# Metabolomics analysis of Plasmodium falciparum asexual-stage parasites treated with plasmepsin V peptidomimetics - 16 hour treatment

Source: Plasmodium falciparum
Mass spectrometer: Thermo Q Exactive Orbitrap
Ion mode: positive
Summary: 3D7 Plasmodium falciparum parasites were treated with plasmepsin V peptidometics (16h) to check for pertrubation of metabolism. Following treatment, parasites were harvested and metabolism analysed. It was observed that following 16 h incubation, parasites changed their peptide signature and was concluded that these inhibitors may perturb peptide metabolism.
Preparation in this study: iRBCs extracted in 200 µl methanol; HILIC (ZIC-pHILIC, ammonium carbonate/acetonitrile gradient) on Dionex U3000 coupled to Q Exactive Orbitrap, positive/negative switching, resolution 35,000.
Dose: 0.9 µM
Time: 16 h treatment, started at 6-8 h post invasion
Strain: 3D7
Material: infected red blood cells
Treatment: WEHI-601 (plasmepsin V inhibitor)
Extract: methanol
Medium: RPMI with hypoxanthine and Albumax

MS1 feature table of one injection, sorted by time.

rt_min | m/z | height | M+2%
3.61 | 1052.783 | 1.3e5 | -
3.61 | 626.379 | 1.2e5 | -
3.61 | 589.368 | 1.2e5 | -
3.61 | 903.492 | 1.2e5 | -
3.61 | 719.459 | 1.1e5 | -
3.61 | 720.463 | 9.7e4 | -
3.61 | 644.391 | 8.3e4 | -
3.61 | 842.508 | 7.8e4 | -
3.61 | 778.499 | 7.7e4 | -
3.61 | 721.475 | 7.7e4 | -
3.61 | 851.523 | 7.3e4 | -
3.61 | 612.503 | 7.1e4 | -
3.61 | 741.446 | 6.9e4 | -
3.61 | 85.173 | 6.7e4 | -
3.61 | 791.482 | 6.6e4 | -
3.61 | 1035.755 | 6.4e4 | -
3.61 | 95.615 | 4.2e4 | -
3.63 | 1030.801 | 3.2e5 | 25
3.63 | 92.949 | 2.7e5 | -
3.63 | 654.412 | 2.6e5 | -
3.63 | 772.515 | 2.5e5 | -
3.63 | 638.419 | 2.2e5 | -
3.63 | 852.543 | 2.1e5 | -
3.63 | 902.570 | 2.1e5 | -
3.63 | 782.493 | 2.0e5 | -
3.63 | 616.397 | 1.8e5 | -
3.63 | 820.509 | 1.7e5 | -
3.63 | 369.351 | 1.7e5 | -
3.63 | 794.498 | 1.6e5 | -
3.63 | 844.527 | 1.5e5 | -
3.63 | 907.522 | 1.5e5 | -
3.63 | 770.495 | 1.4e5 | -
3.63 | 90.058 | 1.4e5 | -
3.63 | 1002.767 | 1.3e5 | -
3.63 | 680.424 | 1.3e5 | -
3.63 | 656.390 | 1.2e5 | -
3.63 | 932.524 | 1.1e5 | -
3.63 | 93.284 | 1.1e5 | -
3.63 | 704.463 | 9.3e4 | -
3.63 | 730.429 | 9.1e4 | -
3.63 | 629.548 | 8.6e4 | -
3.63 | 90.170 | 5.1e4 | -
3.63 | 203.133 | 5.1e4 | -
3.64 | 690.504 | 4.1e5 | -
3.64 | 90.394 | 3.7e5 | -
3.64 | 808.509 | 3.6e5 | -
3.64 | 881.508 | 3.5e5 | -
3.64 | 887.559 | 3.1e5 | -
3.64 | 826.558 | 2.9e5 | -
3.64 | 604.360 | 2.9e5 | -
3.64 | 93.173 | 2.4e5 | -
3.64 | 760.509 | 2.3e5 | -
3.64 | 876.560 | 2.0e5 | 55
3.64 | 575.502 | 1.8e5 | -
3.64 | 598.387 | 1.7e5 | -
3.64 | 90.506 | 1.4e5 | -
3.64 | 87.839 | 1.3e5 | -
3.64 | 599.499 | 1.3e5 | -
3.64 | 93.060 | 1.3e5 | -
3.64 | 576.329 | 1.2e5 | -
3.64 | 642.411 | 1.2e5 | -
3.64 | 697.476 | 1.2e5 | -
3.64 | 695.459 | 1.1e5 | -
3.64 | 652.395 | 1.1e5 | -
3.64 | 602.343 | 1.1e5 | -
3.64 | 87.616 | 1.1e5 | -
3.64 | 848.536 | 8.7e4 | -
3.64 | 409.331 | 7.9e4 | -
3.64 | 722.477 | 7.0e4 | -
3.64 | 696.420 | 4.6e4 | -
3.64 | 87.613 | 4.4e4 | -
3.66 | 909.543 | 3.3e5 | -
3.66 | 880.588 | 2.6e5 | -
3.66 | 92.725 | 2.5e5 | -
3.66 | 930.602 | 2.2e5 | -
3.66 | 885.540 | 2.2e5 | -
3.66 | 90.279 | 1.7e5 | -
3.66 | 806.490 | 1.6e5 | -
3.66 | 612.364 | 1.4e5 | -
3.66 | 586.350 | 1.4e5 | -
3.66 | 560.333 | 1.3e5 | -
3.66 | 855.572 | 1.3e5 | -
3.66 | 641.401 | 1.2e5 | -
3.66 | 653.548 | 1.2e5 | -
3.66 | 624.402 | 1.1e5 | -
3.66 | 746.496 | 9.3e4 | -
3.66 | 646.409 | 9.2e4 | -
3.66 | 574.483 | 8.3e4 | -
3.66 | 90.617 | 3.5e4 | -
3.67 | 882.604 | 4.0e5 | -
3.67 | 588.365 | 3.1e5 | -
3.67 | 747.495 | 2.2e5 | -
3.67 | 574.387 | 2.1e5 | -
3.67 | 697.539 | 2.0e5 | -
3.67 | 630.374 | 1.6e5 | -
3.69 | 774.538 | 3.1e5 | -
3.69 | 620.597 | 2.3e5 | -
3.69 | 614.379 | 1.7e5 | -
3.69 | 697.364 | 1.6e5 | -
3.69 | 658.408 | 1.1e5 | -
